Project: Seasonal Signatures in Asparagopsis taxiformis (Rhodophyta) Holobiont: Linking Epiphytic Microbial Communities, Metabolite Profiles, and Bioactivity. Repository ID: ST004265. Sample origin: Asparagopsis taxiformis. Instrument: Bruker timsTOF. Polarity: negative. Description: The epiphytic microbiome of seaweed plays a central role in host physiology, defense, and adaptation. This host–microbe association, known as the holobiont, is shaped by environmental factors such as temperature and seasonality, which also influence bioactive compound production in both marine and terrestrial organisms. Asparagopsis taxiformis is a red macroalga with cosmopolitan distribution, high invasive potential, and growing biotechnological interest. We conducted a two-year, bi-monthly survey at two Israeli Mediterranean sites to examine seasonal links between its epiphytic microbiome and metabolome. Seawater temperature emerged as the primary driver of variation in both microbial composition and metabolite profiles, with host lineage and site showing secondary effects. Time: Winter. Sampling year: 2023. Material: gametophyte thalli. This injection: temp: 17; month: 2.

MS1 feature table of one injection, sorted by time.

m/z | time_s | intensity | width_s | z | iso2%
260.8410 | 30 | 6.7e5 | 7 | - | -
244.8282 | 30 | 3.2e5 | 5 | - | -
128.8934 | 30 | 2.2e5 | 7 | - | -
418.7811 | 30 | 2.2e5 | 7 | 1 | 97
242.8304 | 30 | 1.6e5 | 5 | - | -
126.8956 | 30 | 1.6e5 | 7 | - | -
246.8261 | 30 | 1.5e5 | 5 | - | -
344.7631 | 30 | 1.2e5 | 7 | - | -
342.7652 | 30 | 1.1e5 | 7 | - | -
286.7398 | 30 | 9.0e4 | 7 | - | -
434.6737 | 30 | 7.9e4 | 5 | - | -
422.7772 | 30 | 7.4e4 | 5 | - | -
488.6661 | 30 | 5.9e4 | 5 | - | -
296.7596 | 30 | 5.9e4 | 5 | - | -
436.6718 | 30 | 5.7e4 | 5 | - | -
490.6636 | 30 | 5.6e4 | 5 | - | -
432.6754 | 30 | 5.5e4 | 5 | - | -
130.8907 | 30 | 5.2e4 | 5 | - | -
218.8491 | 30 | 5.2e4 | 5 | - | -
310.8250 | 30 | 5.1e4 | 5 | - | -
308.8271 | 30 | 5.0e4 | 5 | - | -
284.7412 | 30 | 4.9e4 | 7 | - | -
486.6688 | 30 | 4.8e4 | 5 | - | -
222.9074 | 30 | 4.8e4 | 7 | - | -
538.6635 | 30 | 4.6e4 | 5 | - | -
288.7379 | 30 | 4.3e4 | 7 | - | -
401.7844 | 30 | 4.1e4 | 7 | - | -
340.7671 | 30 | 3.9e4 | 5 | - | -
220.9094 | 30 | 3.9e4 | 7 | - | -
346.7611 | 30 | 3.8e4 | 5 | - | -
238.8759 | 30 | 3.1e4 | 9 | - | -
536.6650 | 30 | 3.0e4 | 5 | - | -
294.7622 | 30 | 2.7e4 | 7 | - | -
218.8891 | 30 | 2.7e4 | 7 | - | -
170.8859 | 30 | 2.6e4 | 7 | - | -
484.6706 | 30 | 2.6e4 | 5 | - | -
204.9144 | 30 | 2.6e4 | 7 | - | -
220.8467 | 30 | 2.5e4 | 5 | - | -
342.8284 | 30 | 2.4e4 | 7 | - | -
320.8444 | 30 | 2.4e4 | 7 | - | -
206.9122 | 30 | 2.4e4 | 7 | - | -
364.7483 | 30 | 2.3e4 | 7 | - | -
190.8985 | 30 | 2.2e4 | 7 | - | -
366.7458 | 30 | 2.2e4 | 5 | - | -
270.8437 | 30 | 2.1e4 | 7 | - | -
202.8987 | 30 | 2.1e4 | 7 | - | -
192.8964 | 30 | 2.1e4 | 7 | - | -
219.9254 | 30 | 2.1e4 | 5 | - | -
221.9232 | 30 | 2.0e4 | 5 | - | -
204.8967 | 30 | 1.9e4 | 7 | - | -
322.8419 | 30 | 1.8e4 | 7 | - | -
164.9196 | 30 | 1.8e4 | 7 | - | -
142.9174 | 30 | 1.7e4 | 11 | - | -
340.8309 | 30 | 1.6e4 | 5 | - | -
206.9302 | 30 | 1.5e4 | 7 | - | -
115.0038 | 30 | 1.5e4 | 9 | - | -
414.6838 | 30 | 1.5e4 | 7 | - | -
208.9282 | 30 | 1.5e4 | 7 | - | -
397.7884 | 30 | 1.4e4 | 7 | - | -
304.8319 | 30 | 1.4e4 | 7 | - | -
148.9245 | 30 | 1.4e4 | 7 | - | -
464.7301 | 30 | 1.3e4 | 5 | - | -
403.7822 | 30 | 1.3e4 | 7 | - | -
140.9194 | 30 | 1.3e4 | 11 | - | -
150.9224 | 30 | 1.3e4 | 7 | - | -
190.9175 | 30 | 1.2e4 | 7 | - | -
188.9195 | 30 | 1.2e4 | 7 | - | -
318.7416 | 30 | 1.2e4 | 5 | - | -
268.8457 | 30 | 1.2e4 | 7 | - | -
200.8781 | 30 | 1.1e4 | 7 | - | -
318.8464 | 30 | 1.1e4 | 5 | - | -
320.7397 | 30 | 1.1e4 | 5 | - | -
328.8496 | 30 | 1.1e4 | 5 | - | -
160.9650 | 30 | 1.0e4 | 7 | - | -
192.9145 | 30 | 9.9e3 | 7 | - | -
412.6857 | 30 | 9.9e3 | 5 | - | -
268.8280 | 30 | 9.6e3 | 7 | - | -
268.8953 | 30 | 8.8e3 | 7 | - | -
194.9125 | 30 | 8.8e3 | 7 | - | -
178.9176 | 30 | 8.8e3 | 9 | - | -
375.6055 | 30 | 8.8e3 | 9 | - | -
112.9868 | 30 | 8.7e3 | 9 | - | -
248.9231 | 30 | 8.5e3 | 5 | - | -
176.9196 | 30 | 8.5e3 | 7 | - | -
326.8520 | 30 | 7.4e3 | 5 | - | -
172.8432 | 32 | 1.1e7 | 7 | 1 | 49
170.8452 | 32 | 5.7e6 | 7 | 1 | -
220.8295 | 32 | 2.1e5 | 7 | - | -
416.7832 | 32 | 7.3e4 | 7 | - | -
324.7546 | 32 | 5.6e4 | 7 | - | -
326.7525 | 32 | 5.4e4 | 7 | - | -
103.0039 | 32 | 5.4e4 | 11 | - | -
346.7381 | 32 | 4.9e4 | 7 | - | -
292.8145 | 32 | 4.9e4 | 5 | - | -
348.7356 | 32 | 4.6e4 | 7 | - | -
290.8165 | 32 | 4.6e4 | 7 | - | -
399.7865 | 32 | 4.0e4 | 7 | - | -
240.8733 | 32 | 3.9e4 | 7 | - | -
284.8235 | 32 | 3.8e4 | 7 | - | -
334.7263 | 32 | 3.8e4 | 7 | - | -
332.7283 | 32 | 3.6e4 | 7 | - | -
346.7789 | 32 | 3.4e4 | 7 | - | -
344.7805 | 32 | 3.3e4 | 7 | - | -
340.7501 | 32 | 2.9e4 | 5 | - | -
302.8337 | 32 | 2.8e4 | 7 | - | -
259.0829 | 32 | 2.8e4 | 7 | - | -
344.7423 | 32 | 2.5e4 | 7 | - | -
187.0978 | 32 | 2.4e4 | 7 | - | -
322.7569 | 32 | 2.0e4 | 7 | - | -
400.7705 | 32 | 2.0e4 | 7 | - | -
402.7686 | 32 | 2.0e4 | 7 | - | -
286.8214 | 32 | 2.0e4 | 7 | - | -
328.7506 | 32 | 1.9e4 | 7 | - | -
390.7505 | 32 | 1.9e4 | 7 | - | -
240.8334 | 32 | 1.9e4 | 7 | - | -
282.8254 | 32 | 1.9e4 | 7 | - | -
356.8445 | 32 | 1.8e4 | 20 | - | -
166.9174 | 32 | 1.7e4 | 9 | - | -
300.8353 | 32 | 1.7e4 | 7 | - | -
257.0675 | 32 | 1.6e4 | 7 | - | -
350.7335 | 32 | 1.6e4 | 7 | - | -
248.8150 | 32 | 1.6e4 | 7 | - | -
292.7651 | 32 | 1.6e4 | 7 | - | -
158.9760 | 32 | 1.4e4 | 7 | - | -
192.9914 | 32 | 1.4e4 | 9 | - | -
444.6253 | 32 | 1.4e4 | 5 | - | -
189.1133 | 32 | 1.3e4 | 5 | - | -
252.7516 | 32 | 1.3e4 | 5 | - | -
358.8427 | 32 | 1.2e4 | 14 | - | -
250.8126 | 32 | 1.2e4 | 7 | - | -
362.7511 | 32 | 1.2e4 | 7 | - | -
326.8337 | 32 | 1.1e4 | 7 | - | -
348.7769 | 32 | 1.1e4 | 7 | - | -
388.7522 | 32 | 1.1e4 | 7 | - | -
392.7477 | 32 | 1.0e4 | 9 | - | -
224.9054 | 32 | 1.0e4 | 7 | - | -
238.8352 | 32 | 1.0e4 | 7 | - | -
302.7895 | 32 | 9.9e3 | 11 | - | -
446.6235 | 32 | 9.8e3 | 5 | - | -
482.6937 | 32 | 9.6e3 | 5 | - | -
171.0664 | 32 | 9.4e3 | 5 | - | -
324.8371 | 32 | 9.0e3 | 7 | - | -
354.8468 | 32 | 9.0e3 | 19 | - | -
129.0559 | 32 | 8.9e3 | 7 | - | -
242.8711 | 32 | 8.3e3 | 7 | - | -
350.7530 | 32 | 7.7e3 | 7 | - | -
402.8494 | 32 | 7.1e3 | 5 | - | -
126.9052 | 33 | 2.9e6 | 11 | - | -
466.7673 | 33 | 4.7e4 | 7 | - | -
228.8137 | 33 | 2.8e4 | 7 | - | -
230.8118 | 33 | 2.7e4 | 7 | - | -
280.7146 | 33 | 2.6e4 | 9 | - | -
278.7166 | 33 | 2.5e4 | 9 | - | -
228.8333 | 33 | 2.3e4 | 19 | - | -
464.7693 | 33 | 2.2e4 | 9 | - | -
468.7652 | 33 | 2.1e4 | 7 | - | -
236.9083 | 33 | 2.1e4 | 9 | - | -
216.8011 | 33 | 1.5e4 | 9 | - | -
258.8119 | 33 | 1.4e4 | 9 | - | -
226.8321 | 33 | 1.3e4 | 63 | - | -
300.7737 | 33 | 1.2e4 | 7 | - | -
230.8314 | 33 | 1.1e4 | 17 | - | -
238.9390 | 33 | 1.0e4 | 9 | - | -
298.7752 | 33 | 1.0e4 | 9 | - | -
236.9408 | 33 | 9.5e3 | 11 | - | -
276.7188 | 33 | 9.3e3 | 7 | - | -
282.7124 | 33 | 8.8e3 | 7 | - | -
134.9857 | 33 | 8.6e3 | 11 | - | -
256.8141 | 33 | 8.5e3 | 7 | - | -
214.8030 | 33 | 7.7e3 | 7 | - | -
260.8095 | 33 | 7.3e3 | 7 | - | -
380.7146 | 35 | 1.4e6 | 14 | - | -
238.9064 | 35 | 2.0e4 | 9 | - | -
271.8446 | 35 | 1.6e4 | 6 | - | -
326.7030 | 35 | 1.3e4 | 7 | - | -
156.8885 | 35 | 1.1e4 | 17 | - | -
447.7730 | 35 | 1.1e4 | 11 | - | -
189.0083 | 35 | 8.7e3 | 9 | - | -
276.7999 | 37 | 6.9e4 | 33 | - | -
174.9928 | 37 | 5.3e4 | 15 | 1 | -
374.9930 | 37 | 1.8e4 | 14 | - | -
201.0258 | 37 | 1.5e4 | 16 | 1 | 15
173.0135 | 37 | 1.1e4 | 21 | - | -
132.9821 | 37 | 1.1e4 | 11 | - | -
332.9824 | 37 | 9.6e3 | 11 | - | -
312.8236 | 37 | 9.0e3 | 22 | - | -
154.8908 | 37 | 8.1e3 | 17 | - | -
220.9964 | 37 | 7.1e3 | 16 | - | -
217.0036 | 39 | 2.9e5 | 19 | 1 | 1
202.9878 | 39 | 1.3e4 | 14 | - | -
390.6632 | 39 | 7.8e3 | 27 | - | -
200.8383 | 41 | 1.4e5 | 17 | 1 | 53
198.8404 | 41 | 8.1e4 | 17 | 1 | -
215.8493 | 44 | 1.0e4 | 14 | - | -
168.9469 | 45 | 3.6e4 | 17 | 1 | 70
440.6456 | 45 | 2.1e4 | 23 | - | -
438.6503 | 47 | 5.3e4 | 24 | - | -
230.8490 | 47 | 1.2e4 | 24 | - | -
436.6499 | 47 | 9.2e3 | 18 | - | -
214.8941 | 50 | 3.4e5 | 19 | 1 | 25
212.8964 | 50 | 2.6e5 | 19 | 1 | -
256.8460 | 54 | 8.9e5 | 36 | 1 | -
118.9139 | 54 | 2.5e4 | 43 | - | -
120.9119 | 54 | 2.3e4 | 44 | - | -
258.8439 | 55 | 1.8e6 | 36 | 1 | 49
112.9858 | 55 | 7.8e3 | 51 | - | -
284.8235 | 71 | 7.9e3 | 7 | - | -
284.9272 | 86 | 8.1e3 | 5 | - | -
121.0296 | 91 | 8.0e3 | 41 | - | -
146.9493 | 95 | 1.1e4 | 14 | - | -
246.9266 | 214 | 1.9e4 | 24 | 1 | -
274.8210 | 235 | 4.3e4 | 29 | 1 | 50
272.8231 | 236 | 2.0e4 | 29 | - | -
372.8233 | 240 | 2.2e4 | 30 | 1 | -
466.6649 | 254 | 7.5e3 | 32 | - | -
304.9322 | 280 | 5.1e4 | 11 | 1 | -
179.0353 | 282 | 6.3e4 | 11 | 1 | -
346.8424 | 283 | 1.1e4 | 14 | - | -
348.8400 | 283 | 7.2e3 | 12 | - | -
366.7296 | 283 | 7.1e3 | 16 | - | -
324.7278 | 298 | 2.0e4 | 25 | - | -
328.7236 | 300 | 8.0e4 | 25 | 1 | 47
326.7256 | 300 | 6.6e4 | 23 | 1 | -
430.8288 | 300 | 3.3e4 | 11 | 1 | -
332.7194 | 301 | 7.0e3 | 26 | - | -
181.1348 | 304 | 1.7e5 | 9 | 1 | -
182.8252 | 304 | 2.6e4 | 199 | - | -
402.8337 | 304 | 1.0e4 | 8 | - | -
514.7446 | 304 | 7.8e3 | 10 | - | -
516.7431 | 304 | 7.6e3 | 9 | - | -
184.8230 | 310 | 1.4e4 | 185 | - | -
138.9401 | 310 | 9.5e3 | 10 | - | -
140.9381 | 310 | 8.9e3 | 10 | - | -
162.8411 | 320 | 8.2e4 | 47 | - | -
180.8272 | 320 | 1.4e4 | 185 | - | -
228.8331 | 320 | 9.2e3 | 33 | - | -
160.8431 | 321 | 1.7e5 | 49 | - | -
158.8452 | 321 | 8.8e4 | 50 | - | -
376.6690 | 321 | 3.3e4 | 39 | 1 | -
239.0779 | 321 | 1.8e4 | 31 | 1 | 10
372.6729 | 324 | 2.0e5 | 40 | 1 | 68
370.6750 | 324 | 1.4e5 | 40 | - | -
478.7465 | 324 | 3.4e4 | 10 | 1 | 53
476.7484 | 324 | 1.9e4 | 10 | 1 | -
418.2002 | 326 | 4.1e4 | 9 | 1 | -
368.6770 | 326 | 3.7e4 | 37 | 1 | -
157.1234 | 327 | 9.4e3 | 8 | - | -
293.1763 | 329 | 8.0e4 | 7 | 1 | -
482.6735 | 329 | 5.9e4 | 7 | 1 | 65
480.6755 | 329 | 3.8e4 | 7 | 1 | -
236.1059 | 329 | 3.1e4 | 7 | - | -
221.1548 | 329 | 1.9e4 | 7 | - | -
478.6776 | 329 | 1.1e4 | 7 | - | -
486.6699 | 329 | 9.2e3 | 7 | - | -
164.0717 | 331 | 1.7e4 | 10 | - | -
470.6729 | 331 | 1.1e4 | 8 | - | -
448.7530 | 331 | 1.1e4 | 8 | - | -
446.7551 | 331 | 1.1e4 | 8 | - | -
528.6619 | 331 | 9.7e3 | 9 | - | -
460.6710 | 331 | 9.5e3 | 9 | - | -
472.6711 | 331 | 8.7e3 | 8 | - | -
530.6601 | 331 | 8.6e3 | 9 | - | -
462.6694 | 331 | 7.2e3 | 9 | - | -
492.5940 | 333 | 8.7e4 | 9 | 1 | 96
490.5962 | 333 | 4.1e4 | 9 | - | -
496.5901 | 333 | 3.8e4 | 9 | 1 | 21
488.5980 | 333 | 8.5e3 | 9 | - | -
257.9424 | 334 | 2.7e4 | 10 | 1 | -
277.1811 | 334 | 1.8e4 | 7 | - | -
500.6840 | 336 | 5.6e4 | 8 | 1 | 64
498.6858 | 336 | 4.1e4 | 8 | 1 | -
452.6626 | 336 | 1.2e4 | 8 | - | -
671.5037 | 336 | 9.9e3 | 10 | - | -
504.6796 | 336 | 9.4e3 | 10 | - | -
454.6604 | 336 | 7.8e3 | 8 | - | -
450.6648 | 336 | 7.8e3 | 8 | - | -
669.5060 | 336 | 7.1e3 | 10 | - | -
498.6501 | 337 | 3.9e4 | 9 | 1 | 65
496.6518 | 337 | 2.6e4 | 9 | 1 | -
570.6884 | 337 | 8.8e3 | 23 | 1 | 66
568.6769 | 337 | 7.1e3 | 30 | - | -
502.6452 | 337 | 7.1e3 | 11 | - | -
494.7315 | 340 | 2.6e4 | 8 | 1 | 107
546.6369 | 340 | 1.5e4 | 8 | - | -
498.7273 | 340 | 1.4e4 | 8 | - | -
544.6395 | 340 | 1.4e4 | 9 | - | -
524.6835 | 340 | 8.4e3 | 18 | - | -
492.7337 | 340 | 7.7e3 | 8 | - | -
444.6399 | 342 | 2.0e4 | 8 | - | -
446.6385 | 342 | 1.3e4 | 10 | - | -
442.6420 | 342 | 1.2e4 | 10 | - | -
400.6680 | 342 | 1.2e4 | 11 | - | -
494.6337 | 342 | 1.0e4 | 8 | - | -
398.6702 | 342 | 8.7e3 | 8 | - | -
402.6660 | 342 | 7.5e3 | 10 | - | -
540.6792 | 344 | 3.2e5 | 7 | 1 | 66
538.6813 | 344 | 2.2e5 | 7 | 1 | -
336.8546 | 344 | 1.0e5 | 7 | 1 | 51
536.6833 | 344 | 5.4e4 | 7 | 1 | -
334.8566 | 344 | 5.3e4 | 7 | 1 | -
544.6753 | 344 | 5.2e4 | 7 | 1 | 6
496.6890 | 344 | 2.2e4 | 8 | - | -
494.6911 | 344 | 1.5e4 | 8 | - | -
586.6678 | 344 | 1.3e4 | 8 | - | -
530.5737 | 345 | 6.9e4 | 8 | 1 | 100
528.5757 | 345 | 3.8e4 | 8 | 1 | -
534.5697 | 345 | 3.2e4 | 8 | - | -
588.6651 | 345 | 1.2e4 | 8 | - | -
586.5999 | 345 | 7.6e3 | 8 | - | -
320.9635 | 345 | 7.6e3 | 10 | - | -
588.5977 | 345 | 7.2e3 | 10 | - | -
526.5775 | 345 | 7.1e3 | 8 | - | -
540.5804 | 347 | 3.2e5 | 8 | 1 | 63
538.5824 | 347 | 2.1e5 | 8 | 1 | -
536.5843 | 347 | 5.3e4 | 8 | 1 | -
544.5769 | 347 | 5.0e4 | 8 | 1 | -
460.6544 | 347 | 1.1e4 | 8 | - | -
458.6561 | 347 | 1.1e4 | 8 | - | -
512.6664 | 347 | 8.9e3 | 8 | - | -
676.6320 | 347 | 7.3e3 | 8 | - | -
383.8391 | 348 | 2.1e4 | 9 | - | -
390.7473 | 348 | 8.0e3 | 7 | - | -
388.7490 | 348 | 7.9e3 | 7 | - | -
468.6577 | 351 | 5.9e4 | 8 | 1 | 64
466.6601 | 351 | 3.9e4 | 8 | 1 | -
464.6628 | 351 | 1.2e4 | 8 | - | -
446.8596 | 351 | 1.1e4 | 8 | - | -
472.6537 | 351 | 8.9e3 | 9 | - | -
566.7310 | 351 | 8.3e3 | 7 | - | -
448.6541 | 352 | 1.7e4 | 11 | - | -
446.6557 | 352 | 1.7e4 | 11 | - | -
230.8114 | 354 | 7.1e3 | 234 | - | -
500.6840 | 355 | 4.6e4 | 7 | 1 | 72
498.6859 | 355 | 3.5e4 | 8 | - | -
340.8490 | 355 | 2.3e4 | 7 | - | -
342.8471 | 355 | 1.1e4 | 7 | - | -
504.6799 | 355 | 8.3e3 | 8 | - | -
596.7049 | 355 | 7.2e3 | 8 | - | -
514.6460 | 356 | 4.3e4 | 9 | 1 | 98
512.6491 | 356 | 1.6e4 | 9 | - | -
518.6422 | 356 | 1.4e4 | 9 | - | -
276.9370 | 356 | 1.3e4 | 8 | - | -
550.6808 | 358 | 1.2e4 | 9 | - | -
290.9526 | 358 | 9.5e3 | 8 | - | -
552.6789 | 359 | 1.7e4 | 8 | 1 | 83
650.5981 | 359 | 1.1e4 | 8 | - | -
524.6834 | 359 | 1.1e4 | 8 | - | -
360.7542 | 359 | 1.1e4 | 9 | - | -
362.7520 | 359 | 1.0e4 | 9 | - | -
648.5998 | 359 | 1.0e4 | 8 | - | -
472.7527 | 359 | 9.7e3 | 8 | - | -
470.7543 | 359 | 9.1e3 | 8 | - | -
526.6812 | 359 | 7.5e3 | 8 | - | -
570.6730 | 359 | 7.5e3 | 9 | - | -
361.2420 | 360 | 7.0e3 | 14 | - | -
195.1391 | 362 | 1.2e4 | 8 | - | -
666.5756 | 362 | 9.7e3 | 8 | - | -
668.5744 | 362 | 7.3e3 | 8 | - | -
802.5278 | 363 | 1.0e4 | 9 | - | -
414.7646 | 363 | 7.1e3 | 8 | - | -
508.6705 | 364 | 1.8e4 | 8 | - | -
512.6666 | 364 | 1.6e4 | 8 | - | -
804.5260 | 364 | 9.7e3 | 9 | - | -
476.8705 | 364 | 8.3e3 | 7 | - | -
416.7218 | 366 | 4.2e4 | 7 | - | -
414.7239 | 366 | 3.6e4 | 7 | - | -
510.6687 | 366 | 2.4e4 | 8 | - | -
418.7192 | 366 | 2.3e4 | 7 | - | -
412.7256 | 366 | 1.2e4 | 7 | - | -
750.4123 | 366 | 7.2e3 | 7 | - | -
648.4842 | 368 | 1.6e4 | 7 | - | -
646.4862 | 368 | 1.6e4 | 7 | - | -
644.4884 | 368 | 9.1e3 | 7 | - | -
760.5980 | 368 | 7.7e3 | 9 | - | -
218.9316 | 368 | 7.1e3 | 10 | - | -
277.1812 | 369 | 2.9e5 | 7 | 1 | 2
572.5035 | 369 | 1.8e4 | 9 | - | -
574.5008 | 369 | 1.4e4 | 9 | - | -
570.5049 | 369 | 1.3e4 | 7 | - | -
412.6682 | 369 | 1.1e4 | 9 | - | -
410.6697 | 369 | 8.2e3 | 9 | - | -
414.6666 | 369 | 7.4e3 | 7 | - | -
618.4915 | 371 | 2.0e4 | 11 | - | -
620.4892 | 371 | 1.9e4 | 11 | - | -
282.9569 | 371 | 1.2e4 | 9 | - | -
794.5196 | 371 | 1.1e4 | 9 | - | -
616.4930 | 371 | 1.1e4 | 11 | - | -
622.4871 | 371 | 9.6e3 | 11 | - | -
280.9592 | 371 | 8.4e3 | 9 | - | -
460.6712 | 373 | 1.2e6 | 7 | 1 | 62
458.6733 | 373 | 7.7e5 | 7 | 1 | -
464.6668 | 373 | 2.0e5 | 7 | 1 | -
456.6753 | 373 | 1.9e5 | 7 | 1 | -
316.8316 | 373 | 1.5e5 | 7 | 1 | 53
534.7082 | 373 | 9.2e4 | 7 | 1 | 67
314.8336 | 373 | 7.5e4 | 7 | 1 | -
532.7101 | 373 | 6.0e4 | 7 | 1 | -
298.8210 | 373 | 3.9e4 | 7 | - | -
474.6868 | 373 | 3.5e4 | 7 | 1 | 63
520.6926 | 373 | 3.4e4 | 7 | 1 | 70
